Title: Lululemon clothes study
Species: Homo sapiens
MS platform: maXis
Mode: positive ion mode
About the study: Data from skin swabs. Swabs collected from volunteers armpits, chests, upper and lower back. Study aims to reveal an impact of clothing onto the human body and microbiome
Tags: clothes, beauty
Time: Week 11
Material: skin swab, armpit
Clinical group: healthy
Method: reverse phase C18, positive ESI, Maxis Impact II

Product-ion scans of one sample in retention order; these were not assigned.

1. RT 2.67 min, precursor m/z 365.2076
234.124; 1000
365.207; 644
283.104; 288
245.057; 240
165.092; 212
217.083; 205
134.992; 199
289.994; 199
330.215; 199
138.096; 192

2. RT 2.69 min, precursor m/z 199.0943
199.096; 1000
159.046; 186
183.100; 142
98.059; 137
163.075; 123
165.121; 123
183.142; 78
155.090; 54

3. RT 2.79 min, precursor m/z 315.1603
149.058; 1000
241.088; 378
211.069; 347
297.148; 285
279.136; 264
239.095; 207
257.180; 207
298.160; 202
120.080; 192
193.052; 192

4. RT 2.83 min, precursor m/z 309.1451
309.146; 1000
139.052; 110
121.067; 99
292.141; 90
291.138; 83
193.141; 78
99.082; 71
129.095; 71
145.100; 69
187.095; 69

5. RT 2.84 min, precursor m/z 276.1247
111.081; 1000
203.034; 415
251.106; 356
113.084; 331
259.166; 288
274.204; 288
192.058; 280
177.107; 271
122.079; 263
162.023; 263

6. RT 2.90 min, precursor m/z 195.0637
135.126; 1000
114.129; 919
159.053; 648
179.108; 594
159.121; 513
149.059; 432

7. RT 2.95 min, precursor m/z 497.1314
181.050; 1000
182.051; 269
199.059; 156
343.104; 137
325.089; 119
267.149; 117
86.095; 108
495.088; 100
109.023; 88
123.044; 88

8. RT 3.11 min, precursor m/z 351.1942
351.196; 1000
162.025; 676
333.187; 549
179.051; 406
349.194; 406
334.167; 351
169.082; 342
240.104; 306
173.151; 297
205.134; 297

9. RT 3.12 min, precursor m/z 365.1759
185.157; 1000
348.148; 939
363.200; 849
162.030; 773
271.083; 621
365.179; 621
125.063; 591
147.154; 591
348.203; 545
81.061; 530

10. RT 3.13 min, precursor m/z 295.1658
187.097; 1000
119.083; 889
241.165; 867
277.135; 867
116.015; 822
130.049; 822
162.020; 822
175.114; 822
169.089; 756
176.117; 756

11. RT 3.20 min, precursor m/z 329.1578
329.158; 1000
123.122; 221
311.127; 216
211.069; 196
201.163; 191
201.132; 181
315.120; 166
124.081; 161
184.170; 161
243.114; 156

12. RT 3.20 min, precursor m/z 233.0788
233.082; 1000
217.106; 463
173.082; 342
99.082; 301
217.141; 260
225.089; 260
135.117; 252
158.063; 252
215.136; 244
172.057; 236

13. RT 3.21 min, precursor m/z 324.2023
115.071; 1000
149.056; 1000
181.123; 1000
207.152; 943
141.089; 914
162.021; 914
267.091; 886
137.056; 800
199.030; 800
249.148; 800

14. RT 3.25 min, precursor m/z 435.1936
435.190; 1000
139.052; 291
251.122; 220
115.084; 209
253.151; 209
348.708; 198
433.224; 198
167.078; 181
183.123; 176
221.111; 176

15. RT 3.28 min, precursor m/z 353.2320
353.227; 1000
295.071; 406
351.222; 375
106.041; 365
125.094; 354
239.159; 354
143.106; 344
176.040; 344
217.161; 312
351.175; 312

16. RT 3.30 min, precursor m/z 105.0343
105.034; 1000
104.106; 108
104.962; 90
104.994; 72
105.104; 47
105.143; 36

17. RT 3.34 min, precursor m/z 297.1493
297.148; 1000
295.166; 594
279.142; 450
223.074; 425
212.079; 387
237.096; 350
243.144; 281
198.065; 269
219.076; 269
279.189; 238

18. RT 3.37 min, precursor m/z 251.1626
251.163; 1000
198.104; 124
129.079; 100
109.105; 92
184.081; 92
110.070; 88
203.077; 88
177.146; 84
233.101; 76
249.186; 76

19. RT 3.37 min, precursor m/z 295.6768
277.155; 1000
179.048; 901
162.022; 867
278.157; 384
133.066; 256
144.009; 252
116.015; 240
121.043; 235
83.080; 231
237.147; 227

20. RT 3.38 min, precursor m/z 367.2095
367.210; 1000
251.126; 421
293.138; 200
365.189; 181
349.209; 102
252.131; 97
267.713; 97
365.136; 92
130.031; 87
283.136; 84

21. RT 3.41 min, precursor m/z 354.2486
354.247; 1000
103.076; 359
352.213; 282
129.090; 198
337.220; 198
317.176; 169
174.122; 153
338.217; 153
155.110; 137
191.128; 137

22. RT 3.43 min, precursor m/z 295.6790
279.138; 1000
179.048; 981
211.078; 648
162.022; 586
132.060; 395
116.013; 352
199.071; 346
76.032; 315
85.030; 315
225.089; 259

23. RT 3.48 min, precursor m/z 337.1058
337.105; 1000
335.181; 425
319.091; 372
221.121; 345
120.992; 336
176.067; 319
139.043; 310
283.160; 310
104.098; 292
199.121; 274

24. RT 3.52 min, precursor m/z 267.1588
267.155; 1000
249.158; 208
205.125; 191
161.102; 185
156.071; 174
167.104; 146
109.067; 135
231.135; 129
253.194; 129
125.094; 118

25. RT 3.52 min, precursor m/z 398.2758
398.274; 1000
381.249; 358
249.116; 279
129.094; 242
147.098; 191
103.076; 181
344.131; 172
104.111; 167
91.054; 163
114.097; 163

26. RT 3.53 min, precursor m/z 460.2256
460.232; 1000
99.049; 938
271.103; 750
423.240; 750
458.272; 750
284.096; 729
376.226; 729
242.172; 709
195.048; 688
233.081; 688

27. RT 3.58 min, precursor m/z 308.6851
162.020; 1000
179.050; 859
265.094; 362
307.171; 331
95.085; 282
85.025; 276
177.122; 258
192.107; 258
159.088; 251
210.100; 245

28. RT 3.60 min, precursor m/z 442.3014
442.299; 1000
233.078; 232
173.115; 200
103.072; 155
129.090; 152
179.045; 135
425.270; 135
425.214; 132
169.115; 129
191.124; 126

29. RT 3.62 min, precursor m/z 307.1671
307.163; 1000
179.048; 630
162.023; 514
131.045; 370
273.188; 370
273.040; 363
173.097; 356
85.028; 343
107.049; 294
193.088; 294

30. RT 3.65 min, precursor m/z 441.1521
441.152; 1000
162.024; 222
179.048; 222
275.142; 217
439.236; 217
233.073; 201
329.140; 191
123.045; 186
206.168; 186
144.011; 175

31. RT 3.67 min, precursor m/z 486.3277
486.329; 1000
173.115; 183
195.041; 180
189.170; 131
389.202; 131
483.247; 131
389.080; 125
103.073; 121
163.084; 121
240.134; 121

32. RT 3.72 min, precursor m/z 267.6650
184.094; 1000
105.070; 912
157.102; 912
169.110; 912
183.097; 882
248.168; 882
123.115; 853
259.144; 853
102.088; 765
124.114; 765

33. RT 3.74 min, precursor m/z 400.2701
400.267; 1000
99.080; 158
85.029; 135
239.160; 125
141.077; 95
109.109; 83
145.052; 83
247.070; 80
156.056; 78
165.013; 78

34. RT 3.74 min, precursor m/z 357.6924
184.074; 1000
179.049; 829
162.023; 587
104.107; 379
258.114; 327
200.147; 141
175.143; 138
180.050; 138
245.155; 138
113.059; 134

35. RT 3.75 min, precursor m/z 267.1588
267.155; 1000
249.146; 374
83.049; 281
251.160; 281
229.077; 266
109.096; 230
197.136; 230
260.024; 223
175.066; 209
191.145; 209

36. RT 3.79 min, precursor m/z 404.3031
404.301; 1000
145.050; 166
144.100; 108
125.094; 106
149.132; 91
109.103; 89
280.082; 89
368.234; 89
85.021; 84
394.220; 84

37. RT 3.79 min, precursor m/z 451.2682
451.264; 1000
97.024; 271
377.219; 271
227.124; 258
125.103; 239
109.098; 226
237.110; 220
173.078; 214
261.088; 208
286.211; 201

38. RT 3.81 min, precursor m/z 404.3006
402.285; 1000
327.152; 331
97.100; 308
165.028; 293
386.179; 278
163.145; 271
179.113; 263
368.245; 263
251.186; 256
144.102; 248

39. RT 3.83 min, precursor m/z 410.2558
410.255; 1000
408.230; 201
321.171; 144
289.094; 133
171.114; 128
117.070; 110
381.212; 107
394.258; 102
308.175; 97
215.109; 84

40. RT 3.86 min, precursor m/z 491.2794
195.042; 1000
179.049; 906
491.279; 741
197.152; 359
211.118; 353
95.085; 329
179.026; 323
475.257; 323
178.018; 312
418.952; 271

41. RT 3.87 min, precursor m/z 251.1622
251.161; 1000
241.100; 161
153.127; 139
233.116; 124
215.165; 116
86.100; 101
137.056; 101
195.097; 97
170.103; 71
179.038; 60

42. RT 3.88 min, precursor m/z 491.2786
195.044; 1000
130.050; 312
489.260; 284
179.048; 225
265.138; 165
170.161; 154
177.036; 151
121.040; 130
175.100; 130
127.113; 123

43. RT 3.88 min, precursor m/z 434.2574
434.255; 1000
213.149; 624
432.238; 448
138.021; 403
122.028; 383
432.292; 351
181.048; 292
237.088; 292
326.165; 292
179.140; 286

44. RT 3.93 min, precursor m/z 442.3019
442.302; 1000
103.074; 464
147.102; 401
440.267; 232
422.965; 217
295.160; 198
165.092; 184
267.156; 179
355.212; 179
385.257; 174

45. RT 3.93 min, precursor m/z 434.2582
138.023; 1000
434.260; 592
277.213; 517
179.144; 299
397.302; 279
397.212; 265
98.101; 245
223.133; 245
179.114; 231
177.051; 224

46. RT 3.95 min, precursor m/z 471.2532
309.148; 1000
471.252; 676
310.150; 608
179.048; 376
357.148; 243
162.022; 215
275.201; 172
229.085; 168
261.110; 166
235.075; 147

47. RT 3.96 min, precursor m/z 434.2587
133.097; 1000
107.086; 817
293.213; 605
434.257; 591
162.023; 507
331.107; 507
135.084; 493
167.068; 493
245.240; 493
157.060; 479

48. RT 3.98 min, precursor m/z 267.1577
267.158; 1000
123.084; 275
127.069; 266
235.106; 257
250.150; 257
84.081; 248
112.114; 248
125.054; 248
150.059; 248
173.138; 248

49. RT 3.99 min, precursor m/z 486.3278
486.330; 1000
195.167; 192
361.240; 178
484.246; 178
147.102; 173
155.085; 163
395.110; 163
133.096; 159
471.212; 159
315.211; 154

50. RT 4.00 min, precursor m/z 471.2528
471.246; 1000
293.210; 427
371.221; 355
182.095; 339
261.107; 331
355.202; 331
380.114; 331
179.046; 323
357.144; 323
273.146; 306

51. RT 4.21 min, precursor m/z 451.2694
451.267; 1000
449.258; 482
291.202; 336
414.301; 336
333.214; 266
151.071; 252
421.186; 238
193.116; 224
337.162; 224
145.045; 217

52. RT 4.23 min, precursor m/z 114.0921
114.091; 1000
95.055; 91

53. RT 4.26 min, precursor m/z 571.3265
571.326; 1000
371.215; 729
123.114; 420
165.125; 420
372.221; 340
202.111; 271
202.068; 265
251.116; 247
127.073; 235
337.206; 228

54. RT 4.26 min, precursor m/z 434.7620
227.130; 1000
245.137; 972
434.760; 828
433.259; 571
109.067; 543
256.223; 543
263.061; 514
153.095; 500
93.067; 486
178.099; 486

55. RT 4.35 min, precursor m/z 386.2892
386.290; 1000
182.090; 259
384.265; 215
256.117; 183
162.020; 151
226.198; 143
243.211; 135
351.170; 135
255.121; 131
369.133; 131

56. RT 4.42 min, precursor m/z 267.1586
267.156; 1000
196.211; 254
248.133; 254
249.063; 254
86.095; 246
252.083; 228
210.129; 219
233.149; 202
231.153; 193
250.126; 184

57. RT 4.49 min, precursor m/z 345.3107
240.232; 1000
345.310; 900
163.076; 344
305.146; 275
278.090; 256
291.192; 256
329.145; 231
241.240; 206
330.211; 206
109.101; 200

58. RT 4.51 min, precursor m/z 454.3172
454.318; 1000
77.044; 130
145.043; 130
97.030; 126
260.172; 126
179.004; 123
237.120; 123
94.075; 119
161.099; 119
439.238; 119

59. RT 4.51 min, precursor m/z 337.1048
337.109; 1000
335.218; 787
263.081; 509
271.136; 324
262.184; 315
171.098; 296
314.141; 296
335.178; 287
233.037; 278
221.160; 269

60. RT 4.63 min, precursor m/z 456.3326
456.334; 1000
99.081; 131
85.032; 127
253.218; 124
163.110; 110
179.140; 107
295.233; 107
119.083; 103
161.132; 100
242.135; 100
